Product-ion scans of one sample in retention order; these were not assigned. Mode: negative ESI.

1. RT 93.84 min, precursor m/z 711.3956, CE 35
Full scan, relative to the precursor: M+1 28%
665.367 100
277.230 46
512.834 27
513.441 25
253.141 14
664.718 13
692.654 5

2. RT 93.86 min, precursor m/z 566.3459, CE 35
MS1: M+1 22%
506.338 100

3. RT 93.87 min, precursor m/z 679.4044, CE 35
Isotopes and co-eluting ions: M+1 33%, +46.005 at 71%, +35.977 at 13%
211.197 100
249.211 67
447.278 64
429.400 49
635.399 23
485.151 13
415.452 11
253.033 9
661.485 8
634.763 6
633.353 5
615.437 5

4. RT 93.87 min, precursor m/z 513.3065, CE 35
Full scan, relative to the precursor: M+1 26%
497.376 100
469.121 61
485.535 20
471.169 9
257.915 9
377.169 9
461.185 6
483.740 6
387.289 5
259.101 4
482.387 4

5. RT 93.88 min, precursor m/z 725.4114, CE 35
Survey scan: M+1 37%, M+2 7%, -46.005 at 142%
680.315 100
666.747 55
708.663 48
710.545 30
682.870 30
679.258 27
483.125 26
707.963 25
567.390 21
543.756 20
580.742 16
387.192 15
471.908 14
480.210 13
526.766 12
279.314 11
411.341 11
430.300 11
693.549 10
639.927 10
255.271 7
406.247 7
572.549 6
689.479 5
529.447 5
455.102 4
438.725 4

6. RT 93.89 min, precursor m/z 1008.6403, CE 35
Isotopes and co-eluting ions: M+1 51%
730.814 100
677.384 91
891.130 89
964.675 80
972.736 77
765.041 66
909.670 52
872.348 39
480.294 21

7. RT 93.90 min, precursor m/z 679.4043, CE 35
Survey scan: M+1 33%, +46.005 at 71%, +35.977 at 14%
249.229 100
211.129 99
447.286 66
429.349 64
635.301 21
485.176 16
415.436 16
253.105 8
557.140 8
615.405 8
443.545 6
633.270 6

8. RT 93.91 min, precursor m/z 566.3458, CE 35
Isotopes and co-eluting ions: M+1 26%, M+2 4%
506.336 100

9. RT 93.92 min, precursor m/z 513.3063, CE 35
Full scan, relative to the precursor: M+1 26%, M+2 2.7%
497.575 100
469.378 37
471.252 24
249.098 16
447.476 14
425.423 14
496.513 9
280.911 7
383.412 6
453.685 6
286.078 6
455.196 6
252.024 5
347.217 5
235.067 5
253.228 5

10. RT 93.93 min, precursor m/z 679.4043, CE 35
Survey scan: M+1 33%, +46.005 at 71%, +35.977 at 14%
211.182 100
249.215 65
448.347 51
250.204 49
447.198 48
429.374 47
430.410 44
212.176 28
636.365 16
253.176 9
416.457 8
634.343 8
415.488 7
486.152 6
485.214 5
443.442 4
644.565 4

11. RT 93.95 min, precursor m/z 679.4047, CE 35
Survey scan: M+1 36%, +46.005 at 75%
211.141 100
249.175 60
447.309 54
429.283 43
212.125 30
250.258 28
430.262 24
448.268 23
636.221 17
253.047 13
415.351 13
485.133 8
486.295 6
662.891 5
253.936 5
500.591 4
416.424 4
499.144 4
557.987 4

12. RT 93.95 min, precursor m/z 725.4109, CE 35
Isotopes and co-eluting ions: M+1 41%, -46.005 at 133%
680.407 100
708.307 63
679.578 60
579.501 42
463.458 41
688.290 37
297.287 34
666.523 33
385.386 32
683.080 32
711.972 31
625.902 31
489.283 30
704.762 30
709.114 29
357.210 28
377.293 27
542.119 25
710.829 23
428.434 23
641.959 22
475.480 20
373.312 19
665.693 18
668.232 17
368.148 14
296.019 13
667.439 12

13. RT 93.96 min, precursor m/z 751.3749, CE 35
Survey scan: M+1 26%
621.162 100
663.184 75
579.087 50
705.116 25
467.153 17
732.821 8
424.980 8
509.029 6
561.329 6
449.152 5

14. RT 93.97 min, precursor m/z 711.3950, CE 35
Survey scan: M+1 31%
665.199 100
513.161 55
277.270 54
694.196 10
693.067 8
667.284 7
387.341 7
695.432 5
385.234 5
372.849 5
663.636 4

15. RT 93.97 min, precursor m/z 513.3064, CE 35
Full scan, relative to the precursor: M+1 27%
469.372 100
497.430 34
415.761 29
307.694 28
335.102 25
403.279 21
430.970 20
471.727 19
443.338 16
350.282 16
494.580 15
233.249 15
327.398 13
353.689 11
285.885 11
279.342 11
381.332 11
412.381 9
397.307 9
481.247 8
416.835 8
496.445 7
459.925 7
479.539 6
468.307 6
467.363 6
455.439 5

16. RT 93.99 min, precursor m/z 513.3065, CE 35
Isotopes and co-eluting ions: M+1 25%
495.426 100
467.290 55
267.140 28
492.359 27
349.210 20
439.886 18
162.930 15
477.355 9
210.957 9
417.199 6
469.228 6
425.390 4

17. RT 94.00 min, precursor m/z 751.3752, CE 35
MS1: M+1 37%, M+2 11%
663.182 100
621.141 99
579.263 55
704.941 23
509.126 12
620.110 9
467.204 7
519.221 6
425.232 5

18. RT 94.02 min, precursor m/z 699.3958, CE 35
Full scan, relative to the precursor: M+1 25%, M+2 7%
277.287 100
639.418 26
377.160 21
581.662 18
681.572 16
610.385 14
635.706 8
308.070 8
421.469 7
359.057 7
680.398 7
291.308 7
645.793 6
676.661 6
595.408 5
558.449 5
461.470 5
522.828 5
483.504 4
653.260 4

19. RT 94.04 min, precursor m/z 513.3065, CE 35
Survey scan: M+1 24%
495.553 100
467.306 57
349.184 44
469.332 19
163.162 11
455.480 8
496.232 7
457.144 5
470.072 5

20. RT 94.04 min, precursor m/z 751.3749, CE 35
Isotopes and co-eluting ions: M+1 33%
621.111 100
663.297 88
579.147 66
705.100 17
509.193 14
467.253 13
662.693 13
425.082 12
551.150 8
735.716 5

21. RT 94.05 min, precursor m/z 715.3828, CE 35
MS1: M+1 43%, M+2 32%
679.216 100
429.279 7
447.318 6
636.420 4

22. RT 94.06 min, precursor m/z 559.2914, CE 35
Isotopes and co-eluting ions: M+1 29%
515.512 100
369.065 81
517.497 75
453.458 69
512.706 47
541.010 36
542.097 32
491.845 29
323.381 27
514.228 27
467.763 23
245.108 22
391.212 22
516.249 22
501.385 21
204.062 19
445.710 16
506.894 14
521.129 12
507.510 12
474.920 11
523.497 11
190.962 7

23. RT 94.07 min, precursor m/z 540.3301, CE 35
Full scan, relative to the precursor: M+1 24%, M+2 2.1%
480.366 100

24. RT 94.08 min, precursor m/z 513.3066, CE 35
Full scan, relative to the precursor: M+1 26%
495.519 100
467.171 45
337.386 25
469.134 22
351.155 18
387.094 14
349.073 14
403.488 12
469.915 8
298.997 8
259.221 7
421.247 6
507.350 5
451.658 5
163.108 5
496.316 5
340.815 4

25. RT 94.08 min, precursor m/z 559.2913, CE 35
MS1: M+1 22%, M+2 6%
515.271 100
513.243 82
487.419 55
504.393 30
541.555 29
542.188 22
280.342 19
445.547 12
496.390 12
483.478 11
179.116 10
316.997 10
461.454 9
517.340 9
479.310 6
371.440 5

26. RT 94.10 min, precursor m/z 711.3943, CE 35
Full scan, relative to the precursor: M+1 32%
513.175 100
277.334 73
665.232 60
253.145 16
281.288 11
692.572 11
653.347 9
449.417 8
667.139 7
651.293 6
649.285 6
650.122 6
389.446 5
635.550 5
594.938 5
668.145 4
511.541 4

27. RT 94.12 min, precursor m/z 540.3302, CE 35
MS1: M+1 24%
480.371 100

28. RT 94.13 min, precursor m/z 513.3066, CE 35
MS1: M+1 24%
468.478 100
496.811 55
349.012 48
470.446 47
478.574 45
283.106 20
455.291 20
488.229 19
162.845 16
302.034 13
467.462 13
394.058 11
454.669 10
499.448 9
278.198 9
497.570 9
477.658 8
452.792 6
261.096 6
326.126 5

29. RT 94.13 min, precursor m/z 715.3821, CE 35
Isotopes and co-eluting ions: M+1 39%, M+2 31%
679.289 100
697.277 7
249.141 6
429.292 5
632.299 4

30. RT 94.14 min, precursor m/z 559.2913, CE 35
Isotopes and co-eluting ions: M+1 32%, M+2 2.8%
541.557 100
437.286 87
197.224 62
251.137 59
501.441 53
475.498 48
543.551 31
513.388 26
295.301 25
433.315 23
431.090 20
479.347 20
187.158 20
515.325 17
523.125 17
507.617 15
460.314 13
348.312 12
516.215 10
417.332 9

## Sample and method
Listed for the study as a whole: Petroselinum crispum, blank sample
MS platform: LTQ-FT (Thermo Fisher Scientific)
This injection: organism: Petroselinum crispum; cultivar: Paramount; tissue: shoot
Project: LC-MS analysis of parsley
Accession: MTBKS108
